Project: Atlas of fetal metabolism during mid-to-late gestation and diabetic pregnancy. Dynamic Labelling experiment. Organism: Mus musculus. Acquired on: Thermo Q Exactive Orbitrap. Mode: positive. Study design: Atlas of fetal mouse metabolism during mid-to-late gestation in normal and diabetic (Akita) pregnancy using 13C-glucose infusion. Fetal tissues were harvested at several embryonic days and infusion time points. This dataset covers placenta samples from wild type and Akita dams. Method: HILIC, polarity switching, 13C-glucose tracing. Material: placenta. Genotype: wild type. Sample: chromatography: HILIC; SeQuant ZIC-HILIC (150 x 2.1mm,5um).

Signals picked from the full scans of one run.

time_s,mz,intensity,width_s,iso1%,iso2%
1226,126.055,4.2e3,59,-,-
1226,264.159,3.6e3,60,-,-
1226,262.143,3.5e3,23,-,-
1229,144.993,1.2e4,357,-,-
1229,612.817,6.3e3,310,-,-
1229,159.076,3.5e3,66,-,-
1229,594.806,3.0e3,30,-,-
1229,138.066,2.9e3,23,-,-
1232,122.081,1.3e4,424,-,-
1232,446.167,7.7e3,158,-,-
1232,244.945,4.7e3,233,-,-
1232,422.838,3.9e3,53,-,-
1232,99.044,3.4e3,56,-,-
1236,140.971,4.1e4,392,-,-
1236,240.943,4.9e3,239,-,-
1236,204.123,4.8e3,92,-,-
1236,440.837,3.9e3,47,-,-
1236,129.957,3.8e3,23,-,-
1236,162.953,3.3e3,17,-,-
1239,235.080,6.1e4,374,12,-
1239,400.882,1.1e4,327,-,-
1239,298.922,5.9e3,375,-,-
1239,340.881,5.3e3,50,-,-
1239,173.092,4.2e3,145,-,-
1239,126.054,3.8e3,26,-,-
1239,380.872,3.5e3,27,-,-
1242,296.925,7.7e4,375,-,-
1242,218.948,4.2e4,392,-,-
1242,152.070,3.9e3,53,-,-
1242,152.107,3.3e3,30,-,-
1242,222.963,3.3e3,52,-,-
1242,317.996,3.2e3,20,-,-
1246,144.043,7.7e3,300,-,-
1246,234.089,6.3e3,158,-,-
1246,200.938,4.0e3,46,-,-
1246,298.959,3.5e3,30,-,-
1246,534.840,3.5e3,82,-,-
1249,95.061,1.0e5,98,-,-
1249,297.925,8.7e3,327,-,-
1249,366.869,4.7e3,56,-,-
1252,99.081,3.3e3,23,-,-
1252,209.154,3.2e3,23,-,-
1252,219.948,3.1e3,20,-,-
1255,88.076,9.3e4,23,-,-
1255,690.794,8.9e3,244,39,-
1255,352.937,5.9e3,270,-,-
1255,496.869,5.7e3,293,-,-
1255,556.852,4.7e3,310,-,-
1255,396.915,4.6e3,174,-,-
1255,382.845,4.1e3,95,-,-
1255,415.887,4.0e3,63,-,-
1255,288.144,3.2e3,33,-,-
1259,445.164,4.4e4,161,-,-
1259,810.739,5.9e3,164,-,-
1259,88.040,4.6e3,168,-,-
1259,262.143,3.4e3,36,-,-
1259,376.837,3.3e3,33,-,-
1262,656.251,9.1e3,112,-,-
1262,353.933,5.1e3,181,-,-
1262,216.095,4.8e3,297,-,-
1262,156.138,2.8e3,26,-,-
1265,120.024,9.8e4,26,-,-
1265,212.108,2.5e4,350,-,-
1265,79.025,4.1e3,33,-,-
1265,171.101,3.9e3,46,-,-
1265,138.091,3.7e3,66,-,-
1265,194.137,3.5e3,26,-,-
1265,276.933,3.0e3,23,-,-
1268,351.937,4.7e4,273,-,-
1268,346.981,7.8e3,204,-,-
1268,105.074,5.3e3,375,-,-
1268,377.933,3.7e3,56,-,-
1272,390.876,1.1e4,313,-,-
1272,157.122,4.2e3,385,-,-
1275,214.098,7.0e4,418,-,-
1275,338.907,1.3e4,223,-,-
1275,221.017,9.3e3,307,-,-
1275,216.953,8.6e3,190,-,-
1275,353.920,6.0e3,276,-,-
1275,220.182,5.3e3,436,-,-
1275,118.069,4.7e3,432,-,-
1275,774.777,2.9e3,16,-,-
1278,102.013,4.9e4,313,-,-
1278,212.103,4.4e4,167,-,-
1278,256.983,2.9e4,269,-,-
1278,216.066,1.2e4,326,-,-
1278,334.910,1.1e4,282,-,-
1278,280.983,9.3e3,332,-,-
1278,234.951,8.6e3,207,-,-
1278,212.126,8.5e3,20,-,-
1278,271.143,8.0e3,155,-,-
1278,254.063,7.1e3,243,-,-
1278,125.060,5.6e3,436,-,-
1278,317.933,5.5e3,184,-,-
1278,329.955,5.3e3,138,-,-
1278,215.016,4.5e3,115,-,-
1278,224.127,4.3e3,46,-,-
1278,298.959,4.1e3,102,-,-
1278,105.070,3.5e3,56,-,-
1282,274.993,2.4e4,263,-,-
1282,293.934,2.0e4,207,-,-
1282,212.111,1.2e4,253,-,-
1282,476.837,5.2e3,224,-,-
1282,223.980,5.2e3,253,-,-
1282,275.923,4.4e3,125,-,-
1282,567.979,3.4e3,23,-,-
1282,153.066,3.3e3,69,-,-
1285,294.930,8.4e3,181,-,-
1285,585.989,6.5e3,317,-,-
1285,260.943,6.3e3,177,-,-
1285,334.960,5.6e3,210,-,-
1285,454.855,5.3e3,191,-,-
1285,373.944,3.8e3,52,-,-
1285,187.096,3.7e3,36,-,-
1285,313.933,3.5e3,52,-,-
1285,200.938,3.5e3,66,-,-
1285,299.257,3.4e3,23,-,-
1285,347.965,3.2e3,26,-,-
1288,212.105,6.4e4,343,-,-
1288,352.920,4.7e4,296,-,-
1288,155.990,2.8e4,240,-,-
1288,179.990,1.7e4,305,-,-
1288,453.871,1.5e4,204,34,-
1288,251.978,1.4e4,213,-,-
1288,423.182,1.3e4,122,-,-
1288,79.024,1.0e4,69,-,-
1288,431.890,8.7e3,59,-,-
1288,212.115,8.4e3,234,-,-
1288,450.010,8.3e3,263,-,-
1288,335.944,6.7e3,200,-,-
1288,156.990,6.1e3,398,-,-
1288,438.883,5.7e3,62,-,-
1288,569.955,5.4e3,187,-,-
1288,368.894,4.7e3,62,-,-
1288,259.964,4.2e3,46,-,-
1288,199.000,4.1e3,95,-,-
1288,126.055,4.1e3,82,-,-
1288,240.170,3.9e3,145,-,-
1288,282.925,3.7e3,105,-,-
1288,165.091,3.6e3,69,-,-
1288,573.819,2.9e3,46,-,-
1291,162.076,5.1e3,408,-,-
1291,166.086,3.9e3,42,-,-
1291,445.119,3.4e3,43,-,-
1291,155.118,3.1e3,30,-,-
1295,297.959,3.0e4,330,-,-
1295,379.899,4.7e3,69,-,-
1295,200.128,4.3e3,318,-,-
1295,137.025,3.1e3,62,-,-
1295,174.013,3.0e3,30,-,-
1298,193.095,8.2e4,316,12,-
1298,212.084,6.3e4,414,-,-
1298,257.967,2.9e4,266,-,-
1298,112.076,7.6e3,141,-,-
1298,572.825,7.4e3,200,-,-
1298,360.901,6.7e3,210,-,-
1298,276.940,6.5e3,313,-,-
1298,313.941,5.3e3,200,-,-
1298,350.051,3.8e3,56,-,-
1298,209.060,3.8e3,99,-,-
1298,261.159,3.6e3,33,-,-
1298,173.092,3.3e3,23,-,-
1298,238.179,2.9e3,26,-,-
1298,156.138,2.8e3,16,-,-
1301,273.959,3.4e4,289,-,-
1301,212.081,2.6e4,279,-,-
1301,78.014,8.1e3,158,-,-
1301,242.158,7.2e3,324,-,-
1301,195.982,6.2e3,240,-,-
1301,206.067,3.9e3,368,-,-
1301,279.100,3.2e3,39,-,-
1301,95.040,3.2e3,26,-,-
1305,178.956,1.1e4,296,-,-
1305,115.964,8.6e3,347,-,-
1305,116.107,4.5e3,98,-,-
1305,382.845,3.9e3,56,-,-
1305,117.960,3.5e3,49,-,-
1308,212.086,7.2e4,210,-,-
1308,212.078,1.4e4,138,-,-
1308,182.084,7.3e3,263,-,-
1308,278.941,6.4e3,187,-,-
1308,322.904,4.8e3,72,-,-
1308,344.887,4.1e3,43,-,-
1308,140.070,4.1e3,115,-,-
1311,274.959,4.6e3,217,-,-
1311,171.102,3.9e3,62,-,-
1314,112.076,7.5e3,30,-,-
1314,212.129,7.1e3,69,-,-
1314,169.072,3.9e3,66,-,-
1314,146.117,3.6e3,260,-,-
1314,171.120,3.3e3,26,-,-
1314,269.004,2.8e3,20,-,-
1318,212.064,6.1e3,108,-,-
1318,212.117,6.0e3,148,-,-
1318,130.050,5.4e3,405,-,-
1318,415.887,3.4e3,69,-,-
1321,88.076,8.4e4,30,-,-
1321,219.983,2.3e4,330,-,-
1321,145.019,2.2e4,240,-,-
1321,338.894,1.1e4,263,-,-
